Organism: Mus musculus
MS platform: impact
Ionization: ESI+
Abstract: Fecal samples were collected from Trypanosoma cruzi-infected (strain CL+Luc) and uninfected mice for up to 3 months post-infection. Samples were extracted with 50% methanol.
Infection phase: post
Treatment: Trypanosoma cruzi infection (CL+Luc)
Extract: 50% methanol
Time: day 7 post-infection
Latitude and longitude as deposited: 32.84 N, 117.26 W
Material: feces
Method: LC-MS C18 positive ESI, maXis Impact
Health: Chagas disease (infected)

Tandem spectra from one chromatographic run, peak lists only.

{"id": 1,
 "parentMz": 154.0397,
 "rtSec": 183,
 "peak_mz": [102.053, 104.056, 105.052, 117.063, 118.071, 128.055, 129.063, 130.070, 132.050, 133.056, 134.025, 143.030, 144.049, 145.059, 146.066],
 "I": [145, 151, 95, 124, 84, 570, 999, 413, 545, 102, 46, 49, 124, 100, 613]}

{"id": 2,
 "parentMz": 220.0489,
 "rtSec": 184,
 "peak_mz": [91.062, 107.054, 118.071, 121.071, 128.056, 129.051, 130.071, 132.049, 144.052, 146.066, 147.069, 156.062, 162.060, 163.061, 169.032, 174.025, 184.012, 184.060, 192.034, 202.022, 204.037, 210.049],
 "I": [64, 63, 42, 39, 333, 49, 62, 59, 48, 999, 108, 89, 137, 44, 45, 57, 118, 37, 72, 213, 55, 60]}

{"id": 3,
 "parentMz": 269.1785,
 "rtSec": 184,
 "peak_mz": [93.076, 95.092, 105.077, 107.091, 109.108, 119.092, 121.108, 131.091, 133.108, 145.107, 147.123, 173.136, 175.119, 179.112, 191.149, 202.024, 202.066, 220.033, 238.043, 240.060, 246.057, 266.038],
 "I": [262, 371, 412, 386, 297, 381, 361, 248, 525, 234, 410, 288, 308, 367, 246, 433, 274, 520, 999, 261, 288, 388]}

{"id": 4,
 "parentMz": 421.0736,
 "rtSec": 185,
 "peak_mz": [84.088, 130.092, 146.065, 162.062, 214.051, 220.035, 230.018, 230.045, 238.046, 240.060, 248.028, 258.186, 266.038, 267.044, 273.067, 275.216, 276.201, 277.203, 284.047, 321.224, 339.230, 340.234],
 "I": [106, 135, 174, 113, 176, 91, 129, 133, 124, 269, 368, 111, 999, 98, 122, 250, 638, 120, 128, 322, 669, 111]}

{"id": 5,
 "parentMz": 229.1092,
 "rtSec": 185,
 "peak_mz": [84.089, 91.062, 115.061, 118.068, 120.087, 128.055, 146.043, 146.066, 147.071, 158.099, 181.082, 183.096, 184.014, 184.081, 186.029, 192.039, 202.022, 204.039, 211.086, 220.032, 221.034, 222.052],
 "I": [85, 95, 80, 96, 166, 261, 102, 999, 97, 115, 92, 234, 111, 133, 88, 79, 466, 75, 110, 703, 97, 97]}

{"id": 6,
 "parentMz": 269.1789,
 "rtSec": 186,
 "peak_mz": [93.077, 95.093, 105.076, 107.092, 109.108, 119.092, 121.107, 133.108, 135.087, 145.106, 147.122, 149.102, 173.137, 175.119, 179.113, 202.065, 209.112, 220.034, 223.132, 238.044, 246.055, 266.036],
 "I": [448, 457, 634, 455, 368, 440, 387, 999, 436, 425, 579, 355, 514, 306, 518, 395, 539, 471, 381, 469, 345, 428]}

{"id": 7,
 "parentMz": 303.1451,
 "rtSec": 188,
 "peak_mz": [84.088, 130.070, 132.086, 146.067, 159.097, 160.097, 170.067, 172.090, 184.092, 186.107, 196.175, 208.106, 214.102, 231.126, 232.131, 238.043, 243.093, 257.105, 266.039, 283.114, 301.095, 303.144],
 "I": [148, 82, 235, 105, 870, 75, 125, 79, 193, 350, 113, 80, 196, 999, 98, 89, 81, 129, 145, 81, 124, 685]}

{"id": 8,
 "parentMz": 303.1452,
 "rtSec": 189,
 "peak_mz": [84.088, 105.074, 116.077, 130.071, 132.086, 142.071, 144.088, 146.064, 159.097, 160.097, 170.064, 184.093, 186.108, 196.171, 208.104, 214.101, 231.125, 232.126, 238.041, 257.105, 283.107, 303.146],
 "I": [114, 58, 87, 104, 208, 77, 87, 61, 712, 70, 80, 76, 234, 67, 81, 106, 999, 96, 75, 83, 101, 709]}

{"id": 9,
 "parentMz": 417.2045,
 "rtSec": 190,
 "peak_mz": [86.104, 110.077, 121.071, 123.051, 135.051, 136.082, 137.065, 145.034, 149.065, 150.067, 163.044, 164.048, 167.075, 227.138, 329.103, 368.226, 414.202, 414.233, 415.230],
 "I": [32, 50, 55, 40, 67, 41, 74, 48, 575, 37, 999, 121, 55, 65, 42, 36, 35, 42, 62]}

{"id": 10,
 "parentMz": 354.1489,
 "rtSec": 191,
 "peak_mz": [84.088, 124.083, 130.071, 134.065, 136.082, 146.066, 150.061, 152.077, 153.079, 159.095, 163.093, 181.102, 207.079, 225.092, 249.107, 263.123, 267.118, 275.123, 279.117, 280.126, 281.134, 292.148],
 "I": [122, 103, 663, 214, 133, 194, 999, 946, 116, 155, 568, 139, 210, 347, 277, 348, 166, 247, 194, 110, 502, 190]}

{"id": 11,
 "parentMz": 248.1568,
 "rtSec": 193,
 "peak_mz": [84.088, 91.061, 103.061, 104.069, 107.056, 112.118, 113.077, 119.055, 120.064, 129.144, 131.055, 155.123, 156.126, 179.090, 182.078, 207.086, 210.072, 211.079, 223.031, 225.096, 226.099, 241.044],
 "I": [141, 83, 63, 81, 169, 223, 140, 60, 98, 61, 103, 562, 50, 63, 63, 66, 147, 59, 101, 999, 130, 86]}

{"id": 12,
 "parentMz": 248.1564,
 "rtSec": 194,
 "peak_mz": [84.088, 91.061, 103.061, 104.068, 107.056, 112.118, 113.077, 119.055, 120.064, 131.054, 155.123, 179.091, 182.076, 197.100, 205.022, 207.086, 210.072, 211.078, 223.033, 225.095, 226.098, 241.042],
 "I": [189, 150, 101, 83, 181, 336, 175, 76, 129, 166, 800, 71, 110, 71, 88, 66, 206, 73, 178, 999, 157, 136]}

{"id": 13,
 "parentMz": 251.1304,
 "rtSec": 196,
 "peak_mz": [84.088, 91.061, 105.076, 107.056, 112.119, 113.077, 120.062, 131.053, 155.125, 156.126, 187.012, 187.031, 205.021, 209.045, 210.072, 211.078, 223.033, 225.095, 226.099, 233.170, 234.956, 241.043],
 "I": [297, 164, 171, 344, 427, 193, 189, 165, 689, 310, 320, 194, 507, 235, 163, 240, 999, 872, 727, 209, 287, 810]}

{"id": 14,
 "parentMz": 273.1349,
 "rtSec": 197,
 "peak_mz": [84.089, 105.076, 107.056, 108.059, 112.119, 113.077, 121.072, 135.049, 135.085, 148.057, 150.073, 151.080, 155.124, 163.081, 165.096, 191.076, 201.116, 206.122, 229.206, 234.957, 271.149, 273.135],
 "I": [185, 98, 999, 133, 279, 96, 96, 131, 59, 74, 442, 91, 522, 146, 160, 360, 162, 159, 60, 291, 67, 403]}

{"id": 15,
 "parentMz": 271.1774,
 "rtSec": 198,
 "peak_mz": [84.088, 105.076, 107.056, 108.060, 112.119, 113.078, 119.056, 121.071, 135.050, 135.086, 148.059, 150.073, 151.079, 155.124, 156.128, 163.081, 165.096, 191.075, 192.080, 201.115, 206.122, 269.138],
 "I": [158, 49, 999, 71, 489, 123, 49, 95, 237, 60, 62, 625, 80, 692, 49, 246, 327, 493, 56, 54, 147, 60]}

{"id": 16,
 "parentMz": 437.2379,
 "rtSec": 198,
 "peak_mz": [84.088, 110.077, 116.077, 120.088, 129.107, 136.083, 148.082, 149.067, 156.083, 201.062, 206.123, 251.095, 256.135, 257.142, 269.111, 277.196, 287.120, 288.124, 305.131, 350.141, 435.219, 437.237],
 "I": [50, 49, 50, 71, 39, 51, 71, 49, 56, 44, 65, 56, 56, 39, 110, 48, 314, 43, 295, 83, 65, 999]}

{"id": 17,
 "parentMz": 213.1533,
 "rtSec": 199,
 "peak_mz": [77.047, 79.062, 83.057, 91.062, 93.077, 95.056, 97.072, 105.051, 105.076, 107.092, 131.092, 133.108, 135.122, 136.127, 149.137, 151.116, 177.132],
 "I": [42, 156, 42, 91, 350, 34, 50, 74, 54, 192, 35, 139, 999, 61, 66, 31, 40]}

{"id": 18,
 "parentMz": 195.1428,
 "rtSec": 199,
 "peak_mz": [79.062, 81.077, 83.057, 91.061, 93.076, 95.056, 95.090, 105.054, 105.077, 107.056, 107.092, 115.062, 117.076, 129.056, 133.108, 135.050, 135.123, 136.126, 146.066, 147.068, 174.990],
 "I": [126, 98, 45, 202, 277, 61, 53, 102, 126, 113, 227, 43, 37, 56, 135, 127, 999, 62, 39, 71, 78]}

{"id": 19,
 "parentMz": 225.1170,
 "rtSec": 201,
 "peak_mz": [91.061, 93.076, 95.094, 105.077, 107.057, 109.107, 117.057, 119.092, 121.072, 121.106, 125.066, 133.108, 137.102, 144.050, 145.054, 156.980, 160.079, 162.061, 163.064, 167.077, 174.991, 184.976],
 "I": [424, 114, 122, 224, 142, 111, 117, 751, 85, 88, 89, 183, 196, 142, 229, 133, 92, 370, 999, 115, 377, 165]}

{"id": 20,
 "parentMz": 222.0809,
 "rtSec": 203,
 "peak_mz": [105.051, 107.056, 108.058, 116.056, 121.072, 134.066, 144.050, 148.044, 162.061, 163.065, 185.982, 206.123],
 "I": [36, 919, 74, 65, 49, 131, 219, 40, 999, 50, 31, 172]}

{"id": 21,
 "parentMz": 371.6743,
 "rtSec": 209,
 "peak_mz": [70.073, 84.052, 84.087, 86.104, 93.051, 108.050, 110.078, 111.063, 120.086, 121.049, 139.056, 142.039, 153.073, 154.072, 156.083, 170.097, 181.065, 217.138, 218.145, 232.079, 233.166, 245.131],
 "I": [241, 123, 255, 320, 112, 103, 951, 155, 411, 163, 106, 136, 407, 131, 132, 172, 236, 999, 140, 112, 143, 393]}

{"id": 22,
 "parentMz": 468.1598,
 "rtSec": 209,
 "peak_mz": [72.089, 137.066, 149.066, 205.136, 206.123, 220.135, 235.148, 236.132, 249.107, 276.212, 277.196, 294.035, 306.223, 307.206, 312.048, 352.074, 393.213, 410.121, 455.254, 465.234, 466.242, 468.160],
 "I": [16, 40, 14, 16, 117, 17, 30, 142, 18, 16, 33, 16, 33, 26, 15, 20, 35, 16, 20, 36, 18, 999]}

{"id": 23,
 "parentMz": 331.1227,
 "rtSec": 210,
 "peak_mz": [121.070, 123.050, 131.056, 137.065, 147.048, 149.065, 150.068, 152.077, 159.123, 161.065, 162.069, 165.060, 170.086, 177.058, 225.093, 249.093, 259.120, 280.075, 283.128, 295.098, 301.135, 314.166],
 "I": [84, 328, 41, 52, 49, 999, 70, 235, 39, 417, 50, 66, 128, 40, 60, 63, 159, 62, 66, 92, 54, 40]}

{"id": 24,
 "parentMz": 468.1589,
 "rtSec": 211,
 "peak_mz": [86.103, 107.055, 120.088, 136.081, 137.066, 147.050, 149.066, 162.083, 206.122, 236.132, 249.108, 250.147, 253.161, 277.195, 294.220, 307.147, 352.079, 410.114, 455.257, 465.246, 466.248, 468.160],
 "I": [14, 19, 18, 17, 33, 18, 24, 23, 150, 97, 14, 15, 17, 24, 15, 14, 30, 18, 80, 19, 17, 999]}

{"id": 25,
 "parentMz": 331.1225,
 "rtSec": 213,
 "peak_mz": [95.092, 107.056, 107.091, 119.092, 121.071, 123.049, 131.091, 145.107, 147.047, 147.123, 149.064, 152.076, 161.066, 170.085, 171.126, 184.109, 205.141, 253.143, 259.117, 277.092, 283.127, 295.104],
 "I": [82, 70, 71, 98, 96, 377, 93, 71, 72, 68, 999, 338, 322, 178, 72, 74, 85, 74, 243, 79, 83, 79]}

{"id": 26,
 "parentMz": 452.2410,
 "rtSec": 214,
 "peak_mz": [86.103, 100.082, 101.085, 126.097, 146.087, 147.090, 156.071, 213.165, 239.180, 241.158, 259.169, 287.164],
 "I": [97, 348, 31, 42, 999, 75, 91, 76, 96, 48, 189, 32]}

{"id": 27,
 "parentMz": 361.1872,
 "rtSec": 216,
 "peak_mz": [289.166, 290.169, 361.187],
 "I": [999, 122, 702]}

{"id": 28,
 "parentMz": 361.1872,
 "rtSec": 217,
 "peak_mz": [289.166, 290.171, 361.186],
 "I": [999, 145, 746]}

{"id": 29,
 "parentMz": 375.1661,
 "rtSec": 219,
 "peak_mz": [70.073, 72.090, 84.087, 86.104, 107.093, 116.076, 120.088, 130.070, 131.092, 137.066, 166.090, 208.067, 216.127, 226.128, 230.144, 245.138, 289.159, 303.144, 304.147, 317.158, 373.258, 375.166],
 "I": [37, 38, 51, 78, 34, 35, 96, 50, 34, 84, 48, 36, 59, 35, 82, 68, 49, 999, 145, 56, 78, 637]}

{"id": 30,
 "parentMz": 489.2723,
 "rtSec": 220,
 "peak_mz": [84.089, 86.103, 98.103, 116.076, 119.067, 120.087, 145.067, 147.062, 163.092, 171.155, 181.102, 199.150, 200.151, 227.144, 232.149, 263.142, 276.180, 279.174, 349.039, 363.159, 487.259, 487.294],
 "I": [159, 68, 137, 273, 68, 448, 999, 236, 79, 182, 156, 946, 88, 307, 83, 219, 69, 109, 126, 82, 98, 73]}

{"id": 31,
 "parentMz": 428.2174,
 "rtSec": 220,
 "peak_mz": [70.073, 84.087, 86.103, 101.078, 110.078, 120.087, 123.123, 154.066, 159.070, 216.128, 217.109, 217.136, 232.078, 245.131, 255.115, 273.128, 365.140, 406.122, 409.223, 425.222, 426.213, 426.251],
 "I": [121, 181, 306, 131, 620, 282, 217, 120, 227, 999, 201, 532, 205, 375, 176, 833, 113, 196, 131, 230, 239, 173]}

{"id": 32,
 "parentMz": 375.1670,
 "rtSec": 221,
 "peak_mz": [70.075, 84.089, 86.105, 116.077, 120.087, 130.095, 135.124, 145.108, 149.065, 159.122, 166.091, 168.105, 180.106, 201.129, 210.135, 245.139, 263.142, 289.158, 303.144, 304.150, 373.256, 375.167],
 "I": [78, 107, 145, 171, 234, 76, 81, 105, 91, 79, 80, 78, 119, 75, 81, 82, 298, 103, 999, 135, 77, 500]}

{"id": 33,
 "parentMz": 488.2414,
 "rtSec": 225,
 "peak_mz": [108.051, 120.087, 122.066, 126.061, 138.061, 145.067, 166.055, 166.091, 167.058, 170.122, 243.093, 295.169, 341.175, 488.241],
 "I": [80, 67, 130, 104, 195, 46, 999, 33, 121, 81, 50, 115, 34, 258]}

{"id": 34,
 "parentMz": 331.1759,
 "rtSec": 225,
 "peak_mz": [259.156, 260.159, 269.195, 331.176],
 "I": [999, 106, 32, 877]}

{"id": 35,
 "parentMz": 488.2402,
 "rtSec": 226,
 "peak_mz": [86.104, 108.051, 116.077, 120.087, 122.066, 126.060, 138.061, 145.065, 166.055, 166.092, 167.058, 170.124, 181.107, 199.147, 206.122, 227.143, 233.132, 243.092, 244.095, 295.171, 486.317, 488.243],
 "I": [47, 106, 45, 59, 114, 96, 240, 59, 999, 37, 98, 53, 62, 42, 43, 33, 66, 281, 78, 100, 30, 208]}

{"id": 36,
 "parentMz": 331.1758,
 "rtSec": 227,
 "peak_mz": [145.106, 155.092, 159.122, 241.199, 251.184, 259.156, 259.210, 260.158, 269.194, 273.171, 287.204, 331.176],
 "I": [31, 30, 32, 41, 58, 928, 40, 92, 125, 32, 48, 999]}

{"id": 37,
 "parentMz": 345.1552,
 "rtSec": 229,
 "peak_mz": [84.087, 105.078, 107.093, 144.087, 145.107, 147.124, 159.122, 173.099, 215.093, 228.055, 243.092, 251.080, 263.091, 273.134, 274.136, 281.099, 287.151, 299.105, 299.155, 309.091, 327.097, 345.156],
 "I": [53, 48, 56, 82, 75, 71, 72, 44, 43, 54, 42, 58, 44, 861, 68, 57, 157, 111, 40, 54, 68, 999]}

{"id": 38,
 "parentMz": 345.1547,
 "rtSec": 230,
 "peak_mz": [105.077, 120.085, 121.109, 130.071, 145.107, 147.125, 159.124, 166.090, 188.073, 192.180, 209.136, 215.132, 225.063, 263.087, 273.135, 274.139, 281.095, 287.148, 299.107, 309.091, 327.099, 345.155],
 "I": [48, 59, 32, 32, 52, 55, 36, 73, 32, 33, 32, 47, 39, 39, 966, 93, 40, 76, 61, 53, 78, 999]}

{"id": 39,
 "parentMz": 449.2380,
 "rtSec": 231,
 "peak_mz": [146.088, 377.218, 378.222, 449.238],
 "I": [33, 999, 263, 940]}

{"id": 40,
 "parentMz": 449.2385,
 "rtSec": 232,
 "peak_mz": [86.104, 100.083, 110.078, 120.088, 130.092, 136.079, 146.088, 159.099, 164.075, 180.108, 271.174, 319.174, 323.128, 331.156, 377.164, 377.218, 378.222, 379.220, 427.210, 430.123, 447.243, 449.238],
 "I": [46, 39, 45, 57, 44, 40, 48, 61, 44, 86, 40, 40, 36, 37, 53, 933, 168, 36, 51, 34, 68, 999]}

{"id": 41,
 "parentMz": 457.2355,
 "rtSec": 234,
 "peak_mz": [86.103, 107.055, 116.077, 126.097, 130.090, 136.046, 143.123, 144.107, 149.065, 206.122, 207.125, 229.159, 291.174, 292.157, 293.162, 309.185, 310.189, 455.217, 455.263],
 "I": [50, 154, 41, 227, 50, 39, 98, 183, 52, 999, 136, 84, 134, 179, 38, 522, 57, 48, 41]}

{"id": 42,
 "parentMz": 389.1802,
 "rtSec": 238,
 "peak_mz": [86.103, 95.093, 119.092, 120.087, 121.107, 133.107, 135.123, 145.104, 178.126, 180.106, 199.149, 205.134, 213.103, 230.143, 233.170, 259.120, 259.157, 317.160, 318.163, 331.174, 339.113, 389.180],
 "I": [99, 41, 38, 276, 54, 31, 31, 32, 35, 40, 31, 114, 41, 82, 70, 43, 32, 999, 140, 36, 31, 719]}

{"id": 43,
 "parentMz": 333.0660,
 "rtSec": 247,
 "peak_mz": [81.076, 107.055, 133.108, 135.124, 147.121, 185.136, 215.087, 228.094, 229.098, 229.139, 241.102, 243.118, 249.093, 255.123, 257.132, 258.133, 259.153, 277.092, 285.127, 331.179, 331.211, 333.068],
 "I": [84, 225, 93, 91, 106, 91, 125, 87, 97, 259, 170, 261, 110, 85, 999, 96, 172, 157, 506, 91, 188, 834]}

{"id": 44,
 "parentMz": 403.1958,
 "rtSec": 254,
 "peak_mz": [273.139, 273.172, 331.175, 332.181, 345.193, 357.166, 403.196],
 "I": [33, 77, 999, 159, 115, 35, 797]}

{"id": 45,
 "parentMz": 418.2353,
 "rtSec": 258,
 "peak_mz": [86.104, 109.107, 120.086, 133.108, 147.121, 181.139, 195.103, 221.107, 225.166, 233.103, 240.163, 249.144, 255.180, 294.139, 295.148, 296.148, 301.217, 317.212, 319.230, 335.226, 347.209, 355.211],
 "I": [68, 77, 68, 70, 74, 145, 76, 67, 156, 91, 77, 75, 76, 425, 999, 190, 69, 82, 152, 111, 232, 102]}

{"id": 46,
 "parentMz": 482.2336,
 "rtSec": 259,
 "peak_mz": [86.103, 112.082, 113.076, 124.118, 126.027, 166.091, 169.138, 181.138, 182.141, 199.155, 208.067, 209.134, 225.164, 226.167, 253.158, 279.174, 337.255, 359.165, 418.237, 462.273, 479.274, 480.289],
 "I": [130, 75, 50, 149, 79, 50, 113, 531, 79, 45, 52, 168, 999, 212, 249, 244, 82, 165, 55, 91, 77, 53]}

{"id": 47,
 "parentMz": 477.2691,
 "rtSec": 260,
 "peak_mz": [225.163, 247.090, 333.177, 351.188, 352.191, 369.198, 370.202, 387.213, 405.248, 406.251, 433.161, 451.172, 477.270],
 "I": [32, 44, 26, 89, 37, 70, 33, 23, 748, 176, 27, 35, 999]}

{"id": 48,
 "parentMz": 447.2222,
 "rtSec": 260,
 "peak_mz": [95.093, 107.091, 110.076, 137.064, 157.106, 212.168, 251.181, 271.209, 317.160, 317.199, 318.199, 324.153, 369.067, 369.199, 375.201, 376.206, 377.209, 387.076, 389.219, 444.255, 445.262, 447.223],
 "I": [32, 43, 32, 35, 36, 33, 34, 32, 50, 78, 32, 46, 149, 35, 999, 161, 41, 210, 39, 42, 49, 889]}

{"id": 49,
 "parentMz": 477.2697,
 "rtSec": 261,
 "peak_mz": [247.090, 351.186, 369.200, 405.249, 406.252, 477.269],
 "I": [34, 61, 39, 778, 186, 999]}

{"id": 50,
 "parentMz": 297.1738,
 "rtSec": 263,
 "peak_mz": [95.093, 110.067, 124.081, 125.089, 126.096, 136.082, 143.043, 161.055, 164.078, 180.108, 211.127, 212.136, 224.136, 225.142, 227.143, 236.150, 239.155, 269.134, 270.135, 271.145, 285.163, 286.165],
 "I": [121, 331, 637, 231, 180, 349, 138, 145, 345, 117, 355, 156, 124, 306, 150, 191, 115, 169, 180, 312, 999, 138]}

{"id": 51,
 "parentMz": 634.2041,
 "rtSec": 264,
 "peak_mz": [345.148, 518.230, 522.247, 534.223, 536.236, 537.240, 538.238, 554.246, 555.253],
 "I": [32, 37, 35, 48, 999, 343, 100, 119, 37]}

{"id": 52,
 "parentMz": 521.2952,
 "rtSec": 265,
 "peak_mz": [180.108, 449.274, 450.279, 451.283, 500.216, 519.292, 521.296],
 "I": [17, 553, 133, 24, 17, 34, 999]}

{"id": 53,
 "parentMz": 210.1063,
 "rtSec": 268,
 "peak_mz": [89.047, 105.046, 112.998, 115.012, 116.056, 117.039, 125.062, 131.006, 133.023, 134.066, 143.072, 145.032, 145.077, 149.063, 151.033, 154.081, 156.978, 174.095, 174.990, 177.059, 184.972, 191.063],
 "I": [94, 153, 224, 278, 97, 161, 191, 170, 624, 382, 100, 171, 97, 111, 419, 999, 121, 373, 516, 94, 122, 364]}

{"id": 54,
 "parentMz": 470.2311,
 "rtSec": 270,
 "peak_mz": [110.077, 156.082, 180.106, 247.091, 261.127, 345.147, 346.151, 347.155, 349.176, 351.190, 367.182, 369.198, 468.259, 468.310],
 "I": [37, 86, 42, 36, 66, 999, 247, 46, 31, 60, 41, 33, 31, 100]}

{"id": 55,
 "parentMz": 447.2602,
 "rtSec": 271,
 "peak_mz": [110.077, 124.083, 140.113, 375.238, 376.243, 377.242, 445.255, 447.260],
 "I": [32, 50, 40, 999, 182, 30, 57, 903]}

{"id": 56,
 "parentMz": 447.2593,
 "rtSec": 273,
 "peak_mz": [140.112, 375.238, 376.241, 445.263, 447.259],
 "I": [34, 999, 220, 49, 928]}

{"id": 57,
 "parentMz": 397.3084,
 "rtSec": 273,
 "peak_mz": [70.073, 88.083, 119.090, 131.078, 133.109, 135.124, 137.065, 145.107, 147.086, 147.123, 157.109, 159.085, 173.135, 229.199, 284.134, 329.194, 343.087, 361.289, 377.231, 379.251, 379.295, 395.243],
 "I": [78, 126, 114, 174, 97, 73, 67, 82, 74, 77, 69, 65, 65, 95, 67, 87, 66, 105, 94, 101, 135, 999]}

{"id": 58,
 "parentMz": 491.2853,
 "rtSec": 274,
 "peak_mz": [149.102, 229.080, 333.177, 351.187, 369.197, 370.203, 387.208, 419.265, 420.268, 472.342, 489.244, 489.319, 491.285],
 "I": [31, 22, 32, 93, 127, 24, 49, 742, 162, 23, 26, 103, 999]}

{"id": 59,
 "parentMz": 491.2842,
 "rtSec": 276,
 "peak_mz": [149.102, 351.186, 369.200, 419.264, 420.268, 421.272, 489.321, 491.285],
 "I": [29, 44, 50, 839, 190, 33, 39, 999]}

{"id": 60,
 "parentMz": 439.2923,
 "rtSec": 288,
 "peak_mz": [85.035, 103.082, 117.096, 123.050, 124.054, 131.076, 132.080, 137.065, 144.107, 145.108, 163.080, 177.062, 189.130, 231.116, 249.191, 277.184, 278.189, 379.212, 380.221, 419.247, 437.253, 439.290],
 "I": [552, 194, 64, 999, 64, 968, 123, 98, 167, 65, 142, 80, 62, 66, 265, 989, 211, 238, 101, 61, 85, 311]}

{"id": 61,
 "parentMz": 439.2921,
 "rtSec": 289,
 "peak_mz": [85.036, 85.073, 103.082, 109.107, 117.097, 123.050, 131.076, 132.079, 133.109, 137.065, 144.051, 144.109, 147.125, 163.082, 177.096, 249.189, 277.184, 278.187, 379.217, 382.324, 437.247, 439.289],
 "I": [627, 53, 273, 46, 53, 999, 956, 109, 54, 140, 56, 124, 54, 128, 57, 236, 788, 133, 181, 66, 67, 205]}

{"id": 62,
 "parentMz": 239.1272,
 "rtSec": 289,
 "peak_mz": [112.997, 114.050, 115.013, 125.060, 131.008, 133.023, 133.061, 134.066, 145.076, 147.042, 149.019, 151.034, 153.074, 154.081, 163.077, 173.053, 174.097, 189.048, 191.066, 203.115, 207.057, 209.074],
 "I": [124, 134, 206, 245, 147, 275, 78, 531, 163, 98, 135, 323, 137, 999, 77, 129, 897, 77, 350, 335, 95, 290]}

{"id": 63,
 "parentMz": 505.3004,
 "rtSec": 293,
 "peak_mz": [355.267, 356.267, 373.275, 433.280, 434.283, 435.285, 503.330, 505.300],
 "I": [143, 27, 29, 596, 160, 31, 43, 999]}
